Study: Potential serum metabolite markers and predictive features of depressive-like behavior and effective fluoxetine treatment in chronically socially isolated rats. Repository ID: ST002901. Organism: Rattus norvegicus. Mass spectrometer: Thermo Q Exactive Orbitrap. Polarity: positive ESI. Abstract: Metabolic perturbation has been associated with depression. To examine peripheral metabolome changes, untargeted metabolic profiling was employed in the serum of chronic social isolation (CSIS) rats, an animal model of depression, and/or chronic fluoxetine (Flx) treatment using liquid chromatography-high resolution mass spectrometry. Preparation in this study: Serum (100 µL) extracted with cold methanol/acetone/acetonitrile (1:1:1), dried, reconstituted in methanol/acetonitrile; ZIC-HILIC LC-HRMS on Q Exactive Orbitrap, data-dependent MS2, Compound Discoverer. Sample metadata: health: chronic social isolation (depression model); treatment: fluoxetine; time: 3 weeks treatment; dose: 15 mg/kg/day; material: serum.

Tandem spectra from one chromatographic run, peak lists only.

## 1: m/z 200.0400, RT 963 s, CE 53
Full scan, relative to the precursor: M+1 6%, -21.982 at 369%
mz:52.3839 int:35, mz:54.3529 int:36, mz:69.1870 int:40, mz:82.1885 int:38, mz:114.4354 int:44, mz:186.1225 int:46, mz:200.0401 int:100

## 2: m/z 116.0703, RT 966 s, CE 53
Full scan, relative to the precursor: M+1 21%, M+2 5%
mz:70.0654 int:100, mz:71.0130 int:5, mz:88.0395 int:3, mz:116.0709 int:13

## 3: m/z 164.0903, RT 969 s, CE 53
mz:58.0415 int:3, mz:59.0538 int:16, mz:59.0600 int:3, mz:60.0570 int:43, mz:73.0601 int:9, mz:86.0491 int:11, mz:86.0547 int:4, mz:87.0082 int:3, mz:87.0523 int:18, mz:87.0568 int:12, mz:87.0630 int:6, mz:88.0602 int:27, mz:88.0648 int:46, mz:88.0710 int:18, mz:89.0681 int:65, mz:91.9514 int:4, mz:99.0524 int:34, mz:99.0588 int:9, mz:100.0246 int:3, mz:100.0558 int:31, mz:101.0682 int:12, mz:102.0714 int:9, mz:117.0760 int:100, mz:117.0828 int:45, mz:118.0344 int:3, mz:118.0795 int:89, mz:123.0552 int:4, mz:123.0858 int:6

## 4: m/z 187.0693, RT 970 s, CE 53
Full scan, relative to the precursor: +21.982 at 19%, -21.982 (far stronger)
mz:93.1120 int:45, mz:93.8580 int:48, mz:112.9200 int:64, mz:187.0706 int:100

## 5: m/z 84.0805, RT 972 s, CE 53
mz:56.0500 int:69, mz:84.0810 int:100

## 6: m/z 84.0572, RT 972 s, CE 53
mz:56.0499 int:100

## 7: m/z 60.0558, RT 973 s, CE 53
mz:60.0448 int:23, mz:60.0561 int:100, mz:60.0812 int:31

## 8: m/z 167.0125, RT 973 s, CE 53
mz:89.0394 int:36, mz:89.0681 int:36, mz:90.0422 int:43, mz:100.0555 int:68, mz:118.0798 int:100, mz:126.0191 int:96, mz:127.8588 int:44

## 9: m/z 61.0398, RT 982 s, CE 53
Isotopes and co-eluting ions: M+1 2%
mz:61.0401 int:100, mz:61.0846 int:2

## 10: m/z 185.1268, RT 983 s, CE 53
mz:64.0504 int:17, mz:70.9584 int:1, mz:75.0758 int:100, mz:77.0915 int:2, mz:80.0494 int:1, mz:98.0966 int:2, mz:120.0949 int:2, mz:122.0843 int:9, mz:138.1058 int:4, mz:167.1040 int:2, mz:185.1278 int:15

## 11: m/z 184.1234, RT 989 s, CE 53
mz:55.0593 int:2, mz:63.0472 int:5, mz:63.0535 int:3, mz:64.0504 int:23, mz:74.0725 int:100, mz:74.0787 int:18, mz:75.0758 int:86, mz:94.0937 int:3, mz:121.0811 int:6, mz:122.0847 int:5, mz:128.1009 int:3, mz:137.1020 int:4, mz:161.1834 int:3, mz:184.1232 int:14

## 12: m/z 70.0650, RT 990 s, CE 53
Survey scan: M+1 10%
mz:68.0498 int:1, mz:70.0654 int:100

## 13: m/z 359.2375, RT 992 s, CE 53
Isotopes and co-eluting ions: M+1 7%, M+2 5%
mz:70.0025 int:52, mz:70.0655 int:77, mz:75.0757 int:100, mz:103.9163 int:61, mz:187.7911 int:57, mz:345.1566 int:77

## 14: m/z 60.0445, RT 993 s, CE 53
mz:60.0448 int:27, mz:60.0561 int:100, mz:60.0812 int:33

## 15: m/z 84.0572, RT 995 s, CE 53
mz:56.0499 int:100, mz:66.9461 int:13

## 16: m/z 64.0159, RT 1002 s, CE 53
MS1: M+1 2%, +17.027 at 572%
mz:64.0184 int:100

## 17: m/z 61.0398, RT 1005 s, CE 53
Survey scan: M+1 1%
mz:61.0401 int:100, mz:61.0846 int:2

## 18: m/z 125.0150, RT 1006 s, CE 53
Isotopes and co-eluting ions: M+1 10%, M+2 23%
mz:84.0449 int:56, mz:84.0814 int:38, mz:89.0389 int:53, mz:95.0604 int:41, mz:96.0682 int:62, mz:97.0763 int:51, mz:125.0157 int:100

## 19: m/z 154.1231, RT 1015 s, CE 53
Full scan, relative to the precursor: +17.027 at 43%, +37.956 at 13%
mz:59.0536 int:7, mz:60.0571 int:22, mz:71.0679 int:4, mz:72.0715 int:6, mz:80.9094 int:2, mz:89.0915 int:71, mz:89.0976 int:13, mz:90.0948 int:100, mz:113.0593 int:3, mz:136.1006 int:10, mz:137.1042 int:13

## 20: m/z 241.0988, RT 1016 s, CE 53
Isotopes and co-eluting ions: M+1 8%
mz:127.0128 int:100, mz:128.0159 int:93, mz:223.0885 int:17, mz:241.0997 int:43

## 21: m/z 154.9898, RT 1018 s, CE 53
mz:59.0681 int:2, mz:60.0570 int:19, mz:72.0712 int:5, mz:74.0680 int:1, mz:90.0949 int:100, mz:137.1038 int:14

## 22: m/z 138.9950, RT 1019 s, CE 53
mz:56.9428 int:94, mz:87.0591 int:92, mz:91.9521 int:100, mz:92.1106 int:88

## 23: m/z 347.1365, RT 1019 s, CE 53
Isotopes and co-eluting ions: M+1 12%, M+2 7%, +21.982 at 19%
mz:62.0563 int:46, mz:72.9374 int:100, mz:84.0810 int:61, mz:85.9766 int:32, mz:90.9478 int:80, mz:136.1227 int:34, mz:158.0268 int:60, mz:335.7098 int:58, mz:347.1385 int:68

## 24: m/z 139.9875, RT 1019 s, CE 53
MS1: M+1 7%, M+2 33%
mz:51.1631 int:58, mz:51.9606 int:54, mz:56.2868 int:54, mz:78.6699 int:64, mz:98.9846 int:100, mz:114.1599 int:60, mz:131.5096 int:71

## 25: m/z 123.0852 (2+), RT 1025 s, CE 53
mz:53.0123 int:1, mz:53.0391 int:1, mz:57.4398 int:1, mz:65.5051 int:1, mz:67.0514 int:1, mz:68.0577 int:4, mz:80.0497 int:9, mz:94.6126 int:1, mz:95.0609 int:1, mz:95.0685 int:8, mz:96.0446 int:3, mz:96.0750 int:6, mz:109.6069 int:1, mz:112.8175 int:1, mz:123.0858 int:100, mz:127.8483 int:1, mz:152.3029 int:1, mz:219.1201 int:1

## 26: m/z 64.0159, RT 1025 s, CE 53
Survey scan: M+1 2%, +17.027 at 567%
mz:57.5192 int:57, mz:64.0185 int:100

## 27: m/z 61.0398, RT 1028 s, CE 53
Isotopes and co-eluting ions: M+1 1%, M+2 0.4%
mz:61.0401 int:100, mz:61.0847 int:2

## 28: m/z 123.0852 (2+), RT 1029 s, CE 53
mz:67.0513 int:1, mz:68.0577 int:2, mz:77.0914 int:2, mz:80.0497 int:8, mz:81.0533 int:1, mz:95.0635 int:1, mz:95.0685 int:8, mz:96.0447 int:4, mz:96.0754 int:6, mz:96.0802 int:1, mz:123.0858 int:100, mz:125.7322 int:1, mz:188.3750 int:1, mz:201.5841 int:1

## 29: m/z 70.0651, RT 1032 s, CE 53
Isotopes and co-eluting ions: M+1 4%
mz:68.0498 int:1, mz:70.0654 int:100

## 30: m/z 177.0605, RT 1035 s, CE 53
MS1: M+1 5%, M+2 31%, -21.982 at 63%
mz:59.3052 int:65, mz:73.5689 int:54, mz:88.8355 int:77, mz:91.9510 int:77, mz:117.1374 int:58, mz:172.6234 int:68, mz:177.0610 int:100

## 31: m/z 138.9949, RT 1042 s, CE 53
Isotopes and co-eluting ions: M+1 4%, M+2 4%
mz:54.4247 int:77, mz:55.1708 int:68, mz:55.4154 int:70, mz:62.7631 int:71, mz:69.4414 int:73, mz:77.7485 int:98, mz:84.0157 int:84, mz:112.0543 int:100, mz:134.9492 int:85

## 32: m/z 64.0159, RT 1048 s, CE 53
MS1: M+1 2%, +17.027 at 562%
mz:52.9712 int:100, mz:55.6631 int:84, mz:61.0722 int:83

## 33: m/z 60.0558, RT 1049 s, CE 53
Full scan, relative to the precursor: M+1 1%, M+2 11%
mz:60.0448 int:17, mz:60.0561 int:100, mz:60.0812 int:19

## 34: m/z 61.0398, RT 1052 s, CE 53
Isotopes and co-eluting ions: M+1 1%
mz:61.0401 int:100, mz:61.0846 int:1

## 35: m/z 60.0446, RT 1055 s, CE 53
mz:60.0448 int:16, mz:60.0561 int:100, mz:60.0812 int:19

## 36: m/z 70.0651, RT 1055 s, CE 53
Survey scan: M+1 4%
mz:53.5089 int:1, mz:54.9150 int:2, mz:57.0387 int:1, mz:61.3088 int:1, mz:62.0860 int:1, mz:63.8490 int:1, mz:70.0654 int:100

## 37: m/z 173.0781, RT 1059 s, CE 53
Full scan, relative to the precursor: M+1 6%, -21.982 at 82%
mz:54.7016 int:20, mz:68.5269 int:21, mz:86.0966 int:100, mz:103.4871 int:18, mz:173.0789 int:30

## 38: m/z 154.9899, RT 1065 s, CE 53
mz:72.9375 int:68, mz:90.0950 int:100, mz:111.0921 int:46

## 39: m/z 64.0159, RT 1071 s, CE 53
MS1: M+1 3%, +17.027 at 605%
mz:57.7186 int:82, mz:60.2069 int:83, mz:60.2572 int:80, mz:64.0185 int:100

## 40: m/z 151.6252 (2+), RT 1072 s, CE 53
mz:51.4491 int:4, mz:56.0500 int:4, mz:58.0656 int:100, mz:59.0734 int:64, mz:60.0811 int:10, mz:62.0754 int:5, mz:66.8399 int:4, mz:74.0604 int:8, mz:74.8272 int:5, mz:84.0811 int:13, mz:90.3244 int:4, mz:91.9516 int:5, mz:93.0742 int:5, mz:134.8173 int:5, mz:151.6256 int:28

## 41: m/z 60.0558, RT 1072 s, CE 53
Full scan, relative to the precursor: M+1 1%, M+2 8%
mz:60.0448 int:19, mz:60.0561 int:100, mz:60.0812 int:22

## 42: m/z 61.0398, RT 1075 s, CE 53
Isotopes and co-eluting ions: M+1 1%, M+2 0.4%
mz:61.0401 int:100, mz:61.0846 int:2

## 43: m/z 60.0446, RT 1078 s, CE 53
mz:60.0448 int:18, mz:60.0561 int:100, mz:60.0812 int:21

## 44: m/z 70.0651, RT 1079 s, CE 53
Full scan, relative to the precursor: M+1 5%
mz:52.1313 int:2, mz:63.1911 int:2, mz:68.0501 int:3, mz:70.0654 int:100

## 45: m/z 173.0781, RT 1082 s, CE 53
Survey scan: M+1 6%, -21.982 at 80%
mz:55.3176 int:25, mz:65.8470 int:20, mz:66.2523 int:20, mz:72.3321 int:23, mz:84.4204 int:27, mz:86.0966 int:100, mz:173.0793 int:34

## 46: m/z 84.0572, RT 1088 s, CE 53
mz:56.0500 int:100, mz:61.2847 int:8, mz:61.8506 int:10, mz:81.2891 int:9

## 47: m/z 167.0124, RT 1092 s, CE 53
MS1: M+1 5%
mz:52.3415 int:74, mz:54.2107 int:65, mz:55.3207 int:58, mz:56.9653 int:100, mz:59.4952 int:61, mz:84.9600 int:90, mz:123.5212 int:63, mz:124.6096 int:75, mz:126.0183 int:95

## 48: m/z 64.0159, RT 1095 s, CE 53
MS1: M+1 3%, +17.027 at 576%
mz:54.3183 int:80, mz:58.0395 int:100, mz:61.3233 int:97

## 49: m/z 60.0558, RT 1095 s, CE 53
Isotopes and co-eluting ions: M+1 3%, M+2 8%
mz:60.0448 int:18, mz:60.0561 int:100, mz:60.0812 int:20

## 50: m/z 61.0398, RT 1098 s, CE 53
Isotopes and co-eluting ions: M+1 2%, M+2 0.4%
mz:61.0401 int:100, mz:61.0846 int:3

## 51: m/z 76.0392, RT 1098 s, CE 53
mz:55.9331 int:22, mz:58.0656 int:100, mz:71.5420 int:25
